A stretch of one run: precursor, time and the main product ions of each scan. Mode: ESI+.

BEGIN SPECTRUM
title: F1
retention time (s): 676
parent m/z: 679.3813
Peak m/z	Height
257.1841	10
257.2190	11
271.1080	12
301.2898	21
327.0807	21
353.0907	15
373.1776	9
431.1331	11
453.2125	9
453.2354	12
479.2291	29
495.2660	32
508.2039	9
521.4119	14
551.3193	20
552.3416	18
557.2843	36
563.4589	100
564.4754	24
579.3298	9
605.3704	15
607.3975	26
644.6740	11
663.4522	21
669.4868	11
676.4304	10
676.5391	11
677.4932	14
END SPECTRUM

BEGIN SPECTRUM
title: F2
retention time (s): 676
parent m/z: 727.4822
Peak m/z	Height
173.1270	1
295.2054	1
322.2400	1
328.0787	3
362.3438	1
371.2421	1
440.2845	1
453.2343	1
523.4750	1
536.2618	1
550.7451	1
566.3583	1
579.3647	3
580.3619	5
581.3660	3
582.3618	1
586.3902	1
594.3837	1
665.3753	1
679.4584	1
683.4193	1
706.5017	2
707.5122	4
708.5044	2
725.3709	1
725.4149	1
725.4678	1
727.4827	100
END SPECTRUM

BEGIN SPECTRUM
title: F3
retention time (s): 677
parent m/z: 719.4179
Peak m/z	Height
177.1536	5
192.0681	3
251.0515	6
282.0445	4
289.2219	5
309.2826	3
327.0786	4
363.1798	4
365.1381	4
439.2022	4
451.1954	3
453.2266	16
454.2306	4
456.2019	4
478.4076	3
564.4825	3
579.3580	53
579.5308	4
580.3668	21
580.4141	4
595.3686	5
661.2699	4
703.4833	5
705.5002	100
706.5005	26
716.4763	4
717.4107	6
719.4178	25
END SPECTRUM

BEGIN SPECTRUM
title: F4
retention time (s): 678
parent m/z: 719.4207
Peak m/z	Height
251.0569	3
291.2265	3
327.0758	14
362.1663	4
453.2196	32
454.2301	10
459.2271	3
471.3380	4
486.3975	4
503.3288	4
559.2820	6
563.3798	3
579.3586	55
580.3702	10
583.7659	3
595.3726	3
607.4198	4
651.4662	4
703.4943	8
704.9214	5
705.3201	4
705.5016	100
705.9209	3
706.5052	37
712.1202	3
717.4196	4
717.5145	3
719.4169	77
END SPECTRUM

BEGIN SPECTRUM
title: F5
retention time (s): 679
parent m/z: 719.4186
Peak m/z	Height
269.0941	3
327.0803	7
341.2386	5
345.0771	3
353.1010	4
453.2150	23
468.2355	4
495.2742	5
551.3312	9
552.3394	3
555.1910	3
558.2816	3
565.3498	3
568.2874	3
569.5236	4
572.2889	3
577.3605	4
579.3578	83
580.3633	17
606.2144	3
607.3874	7
633.3650	3
664.4410	4
685.3226	3
690.3143	3
705.4996	100
706.5037	19
719.4174	73
END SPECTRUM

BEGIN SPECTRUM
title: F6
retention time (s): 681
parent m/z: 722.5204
Peak m/z	Height
327.0857	4
439.2026	6
453.2175	6
454.2215	3
495.2638	85
496.2708	14
497.2747	6
551.3254	100
552.3318	36
553.3312	13
579.3559	17
580.3633	6
581.3611	2
607.3895	91
608.3920	31
609.3959	8
663.4543	26
664.4495	10
665.4553	3
685.4365	60
686.4517	4
705.5001	24
706.5001	19
707.5098	4
719.4187	7
720.4170	9
END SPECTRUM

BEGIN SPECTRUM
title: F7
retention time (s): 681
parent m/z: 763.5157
Peak m/z	Height
305.1036	12
311.2933	13
327.0805	9
383.1399	11
439.7823	11
453.2314	8
495.2603	12
518.0701	14
551.3160	13
551.3397	10
553.3276	9
554.3773	11
579.3604	15
607.3800	18
608.3833	16
638.3555	13
662.3262	9
663.4667	9
664.3162	100
665.3235	52
666.3215	26
698.3188	9
699.4639	10
705.5020	37
705.5537	13
706.5047	12
760.3383	10
761.3481	8
END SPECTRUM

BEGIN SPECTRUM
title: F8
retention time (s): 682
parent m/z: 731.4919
Peak m/z	Height
496.2714	14
551.3276	37
552.2033	8
607.3893	28
608.2729	11
608.3950	11
647.4227	46
648.4221	16
662.4316	11
663.4490	20
680.4850	7
686.4411	99
687.4418	100
687.5460	8
688.4360	10
691.4092	25
692.3985	7
692.9232	8
693.4202	7
704.4041	7
705.3443	7
720.3840	19
721.3773	18
722.3697	7
727.4722	35
728.4902	78
729.0887	7
729.4895	29
END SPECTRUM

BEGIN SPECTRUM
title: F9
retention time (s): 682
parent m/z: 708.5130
Peak m/z	Height
251.0694	10
327.0762	14
328.0834	8
420.1244	10
453.2078	11
453.3104	8
495.2658	60
496.2688	38
528.3447	8
551.3279	100
552.3349	39
553.3360	11
579.3550	44
580.3806	22
581.3701	16
607.3896	93
608.3931	29
609.3889	7
648.4177	11
663.4521	17
664.4708	16
665.9789	8
676.7914	8
686.4473	8
705.3996	16
705.5049	23
706.3975	15
706.5272	11
END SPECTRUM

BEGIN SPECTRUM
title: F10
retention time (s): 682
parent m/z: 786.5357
Peak m/z	Height
175.1451	5
205.2005	6
223.0241	6
235.0026	5
246.0679	4
337.1756	5
402.2137	5
439.2064	9
495.2657	58
495.5476	6
496.2655	15
497.2879	6
551.3260	100
551.3965	6
552.3293	37
553.3293	5
601.5230	5
607.3947	83
608.3948	56
609.4081	7
610.3904	9
663.4529	45
664.3757	5
664.4580	16
669.4016	5
707.5089	6
728.4908	5
783.8754	7
END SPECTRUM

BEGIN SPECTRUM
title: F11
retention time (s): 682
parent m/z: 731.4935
Peak m/z	Height
339.1801	8
496.2685	14
548.2996	7
551.3356	28
607.3917	46
607.6608	9
647.4192	49
648.5531	7
662.4446	14
663.4622	12
685.4259	10
686.4455	49
687.4445	100
688.4362	21
691.4161	11
691.9322	14
692.4596	10
692.9039	8
704.3708	19
705.3510	18
720.3876	26
721.3744	10
722.3893	11
723.4078	12
727.4819	60
727.5545	7
728.4888	100
729.5067	12
END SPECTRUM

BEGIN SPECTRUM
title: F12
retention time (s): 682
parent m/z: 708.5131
Peak m/z	Height
309.2754	7
377.2031	9
383.1624	7
439.2088	9
440.2079	9
453.2221	32
467.3215	12
495.2689	83
496.2692	7
551.3288	100
552.3316	9
552.4753	7
579.3580	43
580.3633	29
607.3963	73
608.3938	43
609.3853	11
609.4291	10
648.4336	8
663.4551	30
664.4542	25
686.4214	8
687.4486	10
688.4532	7
705.4315	8
705.5058	23
706.3924	10
706.5044	21
END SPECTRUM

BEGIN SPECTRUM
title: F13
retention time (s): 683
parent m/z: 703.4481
Peak m/z	Height
173.1590	6
238.8566	3
327.0768	3
356.0715	2
362.1776	3
372.0999	3
374.0981	3
432.1446	3
453.2151	13
496.2661	3
551.3297	7
579.3542	34
580.3477	2
580.3931	3
593.3930	3
607.3786	3
664.3229	2
683.4419	2
685.4388	100
685.5165	6
686.4467	39
687.4509	10
688.4446	4
699.9376	3
701.4150	6
703.4437	4
END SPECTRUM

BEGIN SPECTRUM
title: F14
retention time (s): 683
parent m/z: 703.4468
Peak m/z	Height
234.1630	9
297.0870	6
303.2278	4
316.1719	6
327.0793	9
328.0825	4
373.1161	7
377.1841	4
439.2000	9
453.2169	31
506.9392	4
515.3476	6
551.3283	8
579.3010	5
579.3601	52
580.3685	33
607.4080	5
648.4229	4
664.3025	4
684.4734	5
685.4330	100
686.4364	53
687.4428	24
688.3569	8
700.6746	4
701.0431	5
701.3251	4
701.4060	17
END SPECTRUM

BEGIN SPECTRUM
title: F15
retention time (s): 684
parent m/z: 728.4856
Peak m/z	Height
551.3325	3
609.3973	3
685.4367	100
686.4413	40
687.4453	14
688.4396	2
728.4888	40
END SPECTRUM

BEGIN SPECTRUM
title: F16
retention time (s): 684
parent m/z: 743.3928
Peak m/z	Height
362.1708	3
366.1896	3
439.1953	5
495.2616	6
551.3199	6
552.3409	4
554.3184	4
563.0405	2
576.4960	4
600.9561	5
607.3945	15
608.3823	3
631.4734	2
663.4647	2
685.4326	100
685.5840	2
686.1834	2
686.4362	27
686.5214	5
687.4449	19
705.4860	2
739.5402	2
740.0834	3
741.5169	5
741.5879	2
END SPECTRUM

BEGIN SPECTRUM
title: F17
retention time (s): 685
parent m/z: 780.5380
Peak m/z	Height
201.0328	11
307.2628	35
309.2758	14
328.2348	11
359.0687	13
360.2022	11
371.1503	11
378.0352	14
439.2173	10
482.9914	16
495.2679	31
537.9729	9
551.3309	71
552.3251	19
577.4778	9
607.3831	100
608.3839	19
640.5178	9
663.4624	43
664.3838	11
665.4589	8
692.3372	8
696.3204	16
703.3337	9
719.4011	15
720.4208	12
721.4182	9
734.3952	11
END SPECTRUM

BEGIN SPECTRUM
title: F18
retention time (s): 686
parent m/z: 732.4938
Peak m/z	Height
361.2225	7
397.2880	7
401.2852	5
406.1856	5
408.2741	5
434.3224	9
440.3027	6
475.7959	7
496.2701	7
551.3380	9
552.3293	7
607.3926	11
616.5237	8
663.4650	14
664.4534	9
671.5820	6
672.3898	6
677.4370	5
692.5107	5
711.5068	6
717.5550	6
719.4937	8
722.3727	9
728.4888	100
728.6885	6
729.4908	75
730.0551	7
730.4854	15
END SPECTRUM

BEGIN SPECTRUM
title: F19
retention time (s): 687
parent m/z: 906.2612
Peak m/z	Height
225.0424	32
226.0412	11
239.0958	46
239.1301	11
240.0945	26
245.1051	17
256.1921	11
281.0532	26
283.0522	15
284.9995	23
299.0647	70
300.0650	28
301.0623	22
355.0714	58
356.0678	40
356.1021	10
357.0646	40
359.0325	57
360.0347	13
361.0360	14
374.0930	18
415.0404	24
418.0324	12
418.9940	17
429.0911	100
430.0802	46
431.0917	25
432.0881	12
END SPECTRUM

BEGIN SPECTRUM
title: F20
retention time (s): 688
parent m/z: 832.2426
Peak m/z	Height
221.0847	8
225.0466	11
239.0982	34
240.0937	8
269.0102	4
281.0504	11
282.0528	5
285.0094	13
299.0667	37
300.0673	12
301.0569	7
326.9638	5
341.0181	5
344.9779	9
355.0701	100
356.0723	18
357.0685	12
359.0282	23
361.0345	5
374.0851	7
415.0417	19
416.0354	9
419.0345	5
429.0894	8
430.0846	4
503.1051	10
829.6187	5
830.6340	4
END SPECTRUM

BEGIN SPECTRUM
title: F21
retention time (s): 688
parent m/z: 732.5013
Peak m/z	Height
203.1771	7
239.1653	5
273.1048	5
307.2702	7
313.3316	7
327.9969	7
331.2698	5
386.2447	4
442.2249	9
490.0381	6
551.3403	6
571.2990	6
578.3455	7
589.5065	5
607.3751	6
608.4031	11
613.4655	6
634.4626	7
664.4344	10
679.0099	6
688.2061	5
688.4824	6
697.5874	6
705.7408	7
728.4879	86
729.4907	100
730.5093	28
730.7498	6
END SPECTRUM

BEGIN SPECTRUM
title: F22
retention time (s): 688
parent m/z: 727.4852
Peak m/z	Height
221.1395	1
328.1758	1
453.2123	1
455.2557	1
496.2686	1
579.3629	1
580.3555	2
581.3688	1
582.3787	1
608.4008	1
609.3976	1
685.4349	8
686.4445	2
687.4202	1
687.4532	1
706.5087	4
707.5098	3
708.5137	1
711.4756	1
727.4853	100
END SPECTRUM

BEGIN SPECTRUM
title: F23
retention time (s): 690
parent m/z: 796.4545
Peak m/z	Height
197.0808	11
216.1772	12
260.1110	16
265.1426	8
283.2634	10
478.3596	8
495.2594	11
496.2610	11
545.3574	12
551.3284	7
566.3349	9
580.3671	11
584.3369	7
586.3956	6
602.5235	7
607.3899	13
609.3835	6
621.4263	9
625.5243	6
633.4390	9
644.4548	7
679.3788	12
727.5012	7
728.4879	12
728.5297	6
741.4559	12
793.5629	6
796.4545	100
END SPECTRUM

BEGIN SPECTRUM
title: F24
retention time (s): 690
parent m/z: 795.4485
Peak m/z	Height
264.0162	4
335.2684	5
495.2690	5
496.3466	7
543.4856	5
552.3214	5
570.2998	7
579.3770	5
581.3655	5
591.3669	4
607.3906	4
608.3906	9
663.4479	4
671.4145	4
697.3997	4
697.4663	6
706.5021	9
707.5224	3
715.5899	5
727.4916	10
728.4749	5
729.4850	5
741.4960	5
774.6106	4
776.6089	5
793.5027	13
795.4547	100
END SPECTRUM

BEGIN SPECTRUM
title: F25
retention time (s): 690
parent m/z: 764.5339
Peak m/z	Height
217.0282	17
306.0912	11
327.0827	9
368.3566	8
415.0584	11
417.2827	9
453.2272	12
454.2282	9
471.2765	9
501.1442	16
552.4718	10
565.3411	12
566.5168	12
579.3611	72
580.3624	22
581.3533	13
583.3943	9
592.4474	7
635.1860	10
636.3498	9
704.4481	7
705.5038	100
706.4946	75
706.6326	8
707.5085	26
708.5153	9
727.4710	38
728.5050	11
END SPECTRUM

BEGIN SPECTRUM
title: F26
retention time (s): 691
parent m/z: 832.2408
Peak m/z	Height
221.0846	11
225.0411	17
239.0941	38
240.0950	7
281.0517	24
282.0498	9
285.0109	11
299.0609	48
300.0622	8
301.0591	10
341.0205	8
344.9763	4
355.0701	100
356.0703	34
357.0687	17
358.0688	4
359.0285	26
360.0287	9
361.0331	4
373.0778	6
400.9838	4
415.0392	25
416.0347	9
418.9956	6
429.0880	18
430.0926	6
475.0060	4
489.0544	6
END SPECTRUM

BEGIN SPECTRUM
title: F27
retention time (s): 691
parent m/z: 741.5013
Peak m/z	Height
289.2240	12
333.2052	11
372.0159	20
375.1664	10
408.3527	15
490.9690	10
496.2657	11
497.0337	12
522.2879	8
525.9709	8
553.3517	10
557.7139	6
572.3588	6
615.6003	11
616.5779	11
664.5551	12
671.6251	10
685.6401	7
690.2644	10
692.0862	13
696.4556	6
720.5171	10
732.9888	10
738.6263	24
739.2462	18
739.4469	9
739.5301	10
741.5100	100
END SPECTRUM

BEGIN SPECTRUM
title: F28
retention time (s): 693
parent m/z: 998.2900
Peak m/z	Height
221.0840	5
223.0665	11
225.0423	11
268.9820	10
281.0551	15
282.0448	5
283.0399	5
285.0069	14
297.0852	6
299.0614	26
300.0664	12
301.0659	7
341.0257	11
355.0684	100
356.0679	38
357.0765	12
359.0276	31
360.0263	12
361.0338	6
371.1027	35
372.0968	12
373.0799	11
429.0883	48
430.0959	21
431.0826	11
445.1161	20
447.1326	4
503.1126	5
END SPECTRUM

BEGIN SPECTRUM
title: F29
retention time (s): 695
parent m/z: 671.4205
Peak m/z	Height
209.1238	11
295.2054	5
319.1158	7
369.2691	8
411.1283	12
423.3589	8
502.3058	8
586.2389	5
615.5905	27
616.5822	5
617.4018	10
617.4981	6
651.4622	11
668.6713	7
668.9030	6
669.3896	8
671.4150	100
END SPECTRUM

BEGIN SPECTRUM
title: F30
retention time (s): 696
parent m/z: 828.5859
Peak m/z	Height
208.0314	9
221.0840	9
227.0195	13
239.0979	44
268.9790	8
273.1191	13
281.0516	19
285.0190	9
299.0616	62
300.0666	12
309.2867	7
341.0065	8
355.0704	100
359.0373	27
360.0327	11
377.0357	8
400.9901	22
415.0345	29
418.9917	10
420.0035	7
429.0806	16
454.2263	12
494.2795	11
563.1902	9
632.5716	8
669.3990	14
687.4211	10
705.4707	10
END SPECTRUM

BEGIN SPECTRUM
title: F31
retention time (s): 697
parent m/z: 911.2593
Peak m/z	Height
221.0824	20
225.0420	33
227.0278	18
239.0944	35
241.0920	38
281.0467	21
285.0143	36
299.0619	36
300.0727	16
301.0629	29
339.0468	16
341.0250	25
355.0681	92
356.0675	52
357.0675	39
357.1007	17
358.0680	15
359.0291	80
360.0320	25
361.0258	42
415.0345	33
417.0706	15
418.9919	18
429.0876	36
430.0858	31
431.0886	100
909.1802	15
909.5729	18
END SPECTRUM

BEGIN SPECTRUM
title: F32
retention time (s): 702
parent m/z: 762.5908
Peak m/z	Height
175.1277	16
193.1320	9
271.1147	13
279.2442	13
281.1055	14
311.1428	14
327.0803	11
427.1619	10
476.1992	12
579.3660	15
580.3571	19
581.3624	12
594.3788	9
605.4717	11
606.4768	9
650.4560	16
705.4420	13
705.4926	45
706.5025	27
720.5055	13
723.4014	10
724.5870	13
727.5133	16
731.4384	12
752.7101	9
757.9318	10
760.7310	19
762.5939	100
END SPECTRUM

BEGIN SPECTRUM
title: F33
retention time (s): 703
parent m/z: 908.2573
Peak m/z	Height
186.1189	15
221.0854	29
223.0683	30
225.0420	50
226.0460	17
227.0320	14
239.0946	43
240.0987	31
281.0483	47
282.0625	15
295.1048	21
299.0606	47
315.1053	14
341.0162	21
355.0703	80
356.0696	39
358.0775	14
359.0266	38
415.0513	17
419.9880	14
420.0211	17
429.0892	100
430.0872	33
431.0904	57
432.0823	19
828.8527	17
857.5220	14
904.6034	18
END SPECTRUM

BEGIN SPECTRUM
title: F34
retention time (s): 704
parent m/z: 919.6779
Peak m/z	Height
233.1726	54
234.1787	46
309.2816	63
355.0775	61
361.2404	65
371.1008	73
373.1035	60
391.6534	37
447.3392	57
579.5298	53
595.1430	24
603.5403	77
622.7479	38
656.4780	78
658.0538	75
712.5463	35
802.0934	100
813.6101	60
853.0470	55
853.7350	35
883.0196	30
894.6078	52
911.6532	26
915.7109	58
916.6500	40
916.7338	31
916.7905	63
917.0918	38
END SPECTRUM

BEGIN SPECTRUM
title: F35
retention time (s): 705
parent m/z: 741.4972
Peak m/z	Height
233.1709	4
260.0888	3
267.1559	5
334.9841	3
343.2538	3
377.1971	7
391.2913	4
398.1511	4
429.2773	6
453.2127	4
454.2166	3
468.2384	3
468.3540	4
478.2525	6
551.3219	4
551.4875	6
554.0037	3
575.5051	4
603.4277	3
605.4253	3
613.4579	3
671.4344	4
676.8212	3
679.5074	3
709.4618	4
720.5375	10
739.4559	4
741.4992	100
END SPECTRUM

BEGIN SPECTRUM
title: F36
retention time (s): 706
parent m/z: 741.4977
Peak m/z	Height
128.0758	3
185.0749	5
197.0884	6
271.1107	5
366.2376	6
529.3494	4
559.4628	4
573.4301	5
593.3715	7
615.4921	5
629.5105	4
641.4604	3
661.4484	5
681.4542	6
685.4302	3
699.5458	5
702.5656	4
719.4863	9
720.5195	6
737.4410	3
738.6944	4
739.4733	4
739.5184	9
741.5004	100
END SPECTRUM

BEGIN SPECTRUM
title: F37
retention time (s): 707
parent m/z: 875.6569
Peak m/z	Height
269.0992	7
297.1899	7
307.2585	5
308.2648	14
309.2731	23
310.2841	16
311.3061	6
341.1567	8
549.5025	5
683.4103	3
709.4686	4
719.4943	6
773.5077	4
811.4971	4
816.0612	5
821.5620	11
821.5957	9
864.8029	3
873.1649	8
873.4050	4
873.8046	5
875.6573	100
END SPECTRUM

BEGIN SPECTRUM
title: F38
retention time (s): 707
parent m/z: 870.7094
Peak m/z	Height
181.1651	15
195.1360	14
243.2110	11
262.2558	16
269.1284	20
291.2184	9
307.2630	100
308.2630	24
309.0227	11
309.2798	90
310.2715	12
311.2897	14
321.2752	16
329.2254	14
341.2729	19
385.1433	16
490.3354	12
751.5366	9
784.2673	18
793.5558	14
809.4517	26
809.4997	15
810.4664	28
811.4620	11
815.0341	11
867.7929	9
868.7100	9
868.9870	9
END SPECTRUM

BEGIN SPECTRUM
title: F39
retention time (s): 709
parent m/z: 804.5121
Peak m/z	Height
237.0747	7
309.2714	8
323.2808	8
449.3157	6
458.1594	7
557.2849	32
558.2820	12
574.9736	6
579.3748	10
579.4400	7
580.3699	12
583.3032	18
594.4894	7
662.3549	7
682.3957	7
683.4249	100
684.4252	37
684.5126	9
686.4136	7
706.4953	8
709.4373	17
710.4482	9
787.4905	82
788.4923	35
789.4890	12
801.5772	9
801.6169	11
802.5358	13
END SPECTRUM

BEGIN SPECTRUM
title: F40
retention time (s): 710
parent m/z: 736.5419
Peak m/z	Height
186.0999	13
189.1587	12
197.0080	9
216.0940	10
224.1214	14
293.1715	11
301.0553	8
333.2779	12
391.2733	11
394.1183	9
453.2169	26
467.2325	22
489.4251	11
529.3377	11
579.3619	36
593.3801	31
594.3651	29
614.3005	9
637.0016	12
678.4611	9
690.4800	8
719.5198	100
720.5147	62
721.5087	9
723.5298	8
733.4448	10
734.4396	12
734.6706	8
END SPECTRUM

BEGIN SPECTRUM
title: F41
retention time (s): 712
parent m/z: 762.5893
Peak m/z	Height
283.2534	12
305.0958	14
418.1942	9
439.3623	8
449.3425	15
494.3474	12
502.3158	14
531.4176	12
564.3772	9
579.3665	6
604.5508	10
606.4778	23
609.2999	7
619.2418	13
628.4638	7
633.4451	7
650.4527	13
651.4459	5
661.4304	18
694.4280	8
705.4183	8
705.5118	15
719.5175	6
743.0087	8
743.4077	15
748.5497	9
760.5828	9
762.5906	100
END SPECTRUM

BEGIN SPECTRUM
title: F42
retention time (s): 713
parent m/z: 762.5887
Peak m/z	Height
194.9996	10
225.0484	22
265.1942	11
289.2319	11
362.9974	13
392.3102	21
393.2367	27
408.2008	10
478.3380	11
502.3068	15
502.3842	14
505.4091	11
538.3403	16
580.3515	10
592.4867	9
595.4028	13
598.2652	23
605.5522	10
632.4446	10
644.5085	15
705.4982	9
705.5378	15
720.5266	9
745.4317	12
747.5374	10
760.5170	14
760.5827	10
762.5865	100
END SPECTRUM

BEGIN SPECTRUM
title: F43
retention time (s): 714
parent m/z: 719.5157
Peak m/z	Height
167.9973	14
295.1874	10
327.0794	46
347.1400	8
383.2835	15
448.2466	9
453.2238	9
467.2275	27
469.3214	9
495.2648	9
503.4085	12
525.3567	12
535.2643	10
552.3311	15
579.3594	73
580.3644	14
593.2595	10
593.3768	35
603.4973	20
603.5674	12
660.4059	10
663.4637	9
685.4542	11
699.1808	12
705.4970	20
706.5046	13
717.6245	17
719.5150	100
END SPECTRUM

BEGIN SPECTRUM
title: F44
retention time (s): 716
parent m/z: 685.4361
Peak m/z	Height
221.0785	9
225.0426	18
229.0212	12
281.2432	10
299.0604	11
332.3315	8
341.0155	13
355.0800	15
356.0830	20
357.0606	10
359.0354	16
362.0357	14
396.1369	14
430.0996	20
448.3032	12
458.8017	11
467.8131	15
475.0156	15
501.2899	9
529.4572	9
546.3922	11
553.3385	10
622.4363	13
680.4653	10
682.9804	10
683.4332	16
683.6113	8
685.4333	100
END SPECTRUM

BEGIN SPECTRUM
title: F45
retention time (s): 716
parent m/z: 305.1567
Peak m/z	Height
222.8837	9
238.8767	9
303.1421	15
305.1545	100
END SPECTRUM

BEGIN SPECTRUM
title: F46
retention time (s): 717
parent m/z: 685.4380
Peak m/z	Height
239.0970	10
259.2448	7
265.2645	8
281.0540	6
285.0180	8
285.0435	7
294.9745	5
297.2856	6
331.1557	9
341.0465	7
355.0690	6
359.0262	6
361.0205	7
376.3121	8
391.2036	12
393.0525	7
417.0391	10
419.9882	13
493.0251	8
497.2749	8
502.5199	8
505.3354	9
527.2798	6
585.4388	3
626.4995	6
627.4457	6
683.7400	8
685.4322	100
END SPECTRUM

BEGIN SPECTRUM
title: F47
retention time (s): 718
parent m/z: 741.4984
Peak m/z	Height
202.1678	2
224.1032	1
361.3074	2
371.2440	3
400.2258	2
432.4713	1
453.2329	2
454.2156	1
503.3642	2
529.3347	2
561.3707	2
579.3481	2
593.3710	2
594.3658	2
595.3774	1
613.5867	2
621.4003	1
674.3607	2
685.4397	2
720.5055	3
720.5419	2
721.5343	2
722.5222	4
733.8013	1
738.7526	1
739.4659	2
739.4994	1
741.4965	100
END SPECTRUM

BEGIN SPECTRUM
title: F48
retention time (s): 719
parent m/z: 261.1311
Peak m/z	Height
217.0696	7
218.1310	12
220.1661	5
243.1178	15
261.1310	100
END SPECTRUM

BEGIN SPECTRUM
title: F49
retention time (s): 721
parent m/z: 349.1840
Peak m/z	Height
291.1487	9
293.2180	8
312.1677	14
347.1690	11
349.1828	100
END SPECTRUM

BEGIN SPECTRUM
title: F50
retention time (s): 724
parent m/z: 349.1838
Peak m/z	Height
273.7440	2
318.1676	5
347.1668	11
349.1813	100
END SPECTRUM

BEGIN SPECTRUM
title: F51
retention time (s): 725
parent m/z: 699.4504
Peak m/z	Height
175.0356	7
220.9211	6
225.9066	6
236.0647	7
277.1189	6
281.0506	8
326.2120	6
355.2505	5
357.0662	5
371.2402	7
413.1598	8
415.1914	7
431.9012	7
445.0973	5
486.8962	6
496.0224	5
529.3495	8
535.4747	5
575.5189	5
576.5086	5
577.5201	10
581.1370	8
581.5338	6
582.5361	8
588.6101	6
697.0694	5
697.4011	6
699.4552	100
END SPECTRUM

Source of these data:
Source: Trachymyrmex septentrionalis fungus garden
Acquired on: maXis
Run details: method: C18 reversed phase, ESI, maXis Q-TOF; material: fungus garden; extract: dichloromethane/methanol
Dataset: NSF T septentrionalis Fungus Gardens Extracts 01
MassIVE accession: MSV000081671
